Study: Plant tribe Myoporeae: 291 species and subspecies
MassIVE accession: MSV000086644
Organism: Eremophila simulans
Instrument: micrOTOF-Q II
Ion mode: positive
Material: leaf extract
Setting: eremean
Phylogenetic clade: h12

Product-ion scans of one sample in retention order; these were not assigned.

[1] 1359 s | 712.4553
strong (>30%): 329.210 297.185
medium (5-30%): 347.219 330.210 298.186 293.151 269.190 219.133
weak (<5%): 331.229 93.066

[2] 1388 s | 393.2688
strong (>30%): 376.256
medium (5-30%): 377.261
weak (<5%): 378.257 293.194

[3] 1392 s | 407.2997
strong (>30%): 179.105 161.094
medium (5-30%): 180.117 162.098 135.122 133.101 121.060 107.087 95.084 69.085

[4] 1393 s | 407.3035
strong (>30%): 179.105
medium (5-30%): 197.118 180.108 161.093 151.111 135.115 133.101 107.085 93.071
weak (<5%): 162.139

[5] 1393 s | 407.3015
strong (>30%): 179.106 161.097
medium (5-30%): 180.115 135.115 133.100 107.087
weak (<5%): 229.216 134.103 121.066 109.099

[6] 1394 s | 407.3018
strong (>30%): 179.107
medium (5-30%): 180.111 162.104 161.095 135.115 133.100 121.064 107.085 93.070
weak (<5%): 197.119

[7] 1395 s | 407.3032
strong (>30%): 179.106
medium (5-30%): 180.107 161.095 135.116 133.101 121.065 107.086 105.070 93.069
weak (<5%): 197.115

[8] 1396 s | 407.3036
strong (>30%): 179.106
medium (5-30%): 180.108 161.096 135.116 133.101 121.061 107.085 93.070
weak (<5%): 108.099 91.053

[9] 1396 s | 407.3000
strong (>30%): 179.105
medium (5-30%): 197.110 180.111 161.097 135.119 133.105 121.067 119.088 107.083 93.070

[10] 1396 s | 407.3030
strong (>30%): 179.106
medium (5-30%): 197.122 180.110 161.096 135.116 134.104 133.102 107.084 93.066 91.053

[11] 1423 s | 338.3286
strong (>30%): 97.101 97.063 95.086 83.084 69.068
medium (5-30%): 135.117 125.094 114.093 100.078 81.069

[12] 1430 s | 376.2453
strong (>30%): 359.259 302.191 294.184 293.184 292.202

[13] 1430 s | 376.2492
strong (>30%): 302.203 293.188 292.205 209.125
medium (5-30%): 293.332

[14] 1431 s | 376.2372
strong (>30%): 331.157 302.183 293.201 292.203 209.123

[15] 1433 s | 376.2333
strong (>30%): 359.243 303.178 302.183 293.185 292.193 209.127
medium (5-30%): 218.176

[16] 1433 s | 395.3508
strong (>30%): 377.261 376.256
medium (5-30%): 378.260 302.181 175.145 159.119 105.068 71.084
weak (<5%): 147.106 81.074

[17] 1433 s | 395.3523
strong (>30%): 377.260 376.256
medium (5-30%): 378.263 376.463 294.182 147.109 145.101 133.101 85.098 81.071

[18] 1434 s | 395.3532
strong (>30%): 377.260 376.253
medium (5-30%): 378.264 256.260 159.115 145.099 137.138 121.120 111.113 81.068

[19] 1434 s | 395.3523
strong (>30%): 377.259 376.256
medium (5-30%): 378.256 159.117 145.102 109.095 107.085 95.086 81.067 71.086

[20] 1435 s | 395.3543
strong (>30%): 377.255 376.260
medium (5-30%): 159.115 147.109 145.099 135.115 133.104 83.084 81.070 71.084

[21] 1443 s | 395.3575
strong (>30%): 377.262 376.257
medium (5-30%): 378.256 175.140 159.117 147.117 145.100 133.100 85.100 81.066

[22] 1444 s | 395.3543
strong (>30%): 377.268 376.255
medium (5-30%): 159.117 147.115 145.098 133.098 95.084 85.097 83.083 81.068

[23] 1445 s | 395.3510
strong (>30%): 377.258 376.258
medium (5-30%): 159.118 147.116 145.098 133.096 105.070 97.097 95.083 85.102

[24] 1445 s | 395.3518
strong (>30%): 377.262 376.256
medium (5-30%): 395.356 173.127 159.115 133.100 111.113 107.088 93.070 81.068

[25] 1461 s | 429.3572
strong (>30%): 412.360 411.382 411.361 271.200 173.132 163.109 155.105 81.070 71.088
medium (5-30%): 161.124

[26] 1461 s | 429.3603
strong (>30%): 412.358 411.360 393.346 193.122 177.122 175.108 155.106 109.101 81.069 71.088

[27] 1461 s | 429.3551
strong (>30%): 411.347 393.340 175.115 155.105 135.082 111.119 109.099 95.083 81.069 71.085

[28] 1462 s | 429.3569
strong (>30%): 411.358 175.112 155.109 81.067
medium (5-30%): 412.356 393.350 271.202 185.130 111.117 97.100

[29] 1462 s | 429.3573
strong (>30%): 411.364 393.360 229.154 175.110 155.106 149.126 111.116 109.101 97.096 95.090

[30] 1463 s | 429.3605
strong (>30%): 411.398 411.356 393.342 271.203 175.111 161.124 157.101 155.105 97.103 81.071

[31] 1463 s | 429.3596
strong (>30%): 412.359 411.365 393.349 233.152 189.121 175.108 163.141 159.118 95.085 81.069

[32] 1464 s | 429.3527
strong (>30%): 411.355 393.354 229.155 175.107 159.112 155.108 123.118 97.100 95.084 81.066

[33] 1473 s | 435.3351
strong (>30%): 179.105
medium (5-30%): 197.119 180.111 161.097 135.116 133.095 121.066 107.085
weak (<5%): 257.239 91.062

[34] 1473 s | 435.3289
strong (>30%): 179.104
medium (5-30%): 257.241 180.112 161.096 133.101 121.074 107.083
weak (<5%): 135.114 93.079

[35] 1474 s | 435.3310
strong (>30%): 179.106
medium (5-30%): 197.113 180.109 161.093 151.111 135.117 133.100 121.060 107.084 93.073

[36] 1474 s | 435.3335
strong (>30%): 179.104
medium (5-30%): 197.131 180.112 161.097 135.116 133.100 121.065 107.086 94.069 93.066

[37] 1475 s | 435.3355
strong (>30%): 179.105
medium (5-30%): 180.112 161.096 151.111 146.076 135.115 133.100 107.087 95.047 93.066

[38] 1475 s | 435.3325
strong (>30%): 179.106 107.084
medium (5-30%): 180.110 162.096 161.094 135.115 133.100 121.067 93.070 81.068

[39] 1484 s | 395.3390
strong (>30%): 377.263 376.258
medium (5-30%): 378.258 377.391 95.091

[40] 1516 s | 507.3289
strong (>30%): 371.217
medium (5-30%): 373.226 372.274 372.224
weak (<5%): 389.334 171.132

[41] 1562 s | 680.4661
strong (>30%): 664.449 663.454 607.391
medium (5-30%): 665.511 665.451 608.382 607.515 552.340 551.316

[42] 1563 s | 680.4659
strong (>30%): 664.448 663.452 607.389
medium (5-30%): 665.513 665.452 609.393 608.380 551.350
weak (<5%): 495.285 333.278

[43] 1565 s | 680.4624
strong (>30%): 664.450 663.448 607.390
medium (5-30%): 665.445 609.392 608.485 608.383 607.487 551.322
weak (<5%): 552.364

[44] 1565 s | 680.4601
strong (>30%): 664.455 663.445 607.377
medium (5-30%): 665.450 663.634 609.370 608.467 608.389 551.315
weak (<5%): 552.327
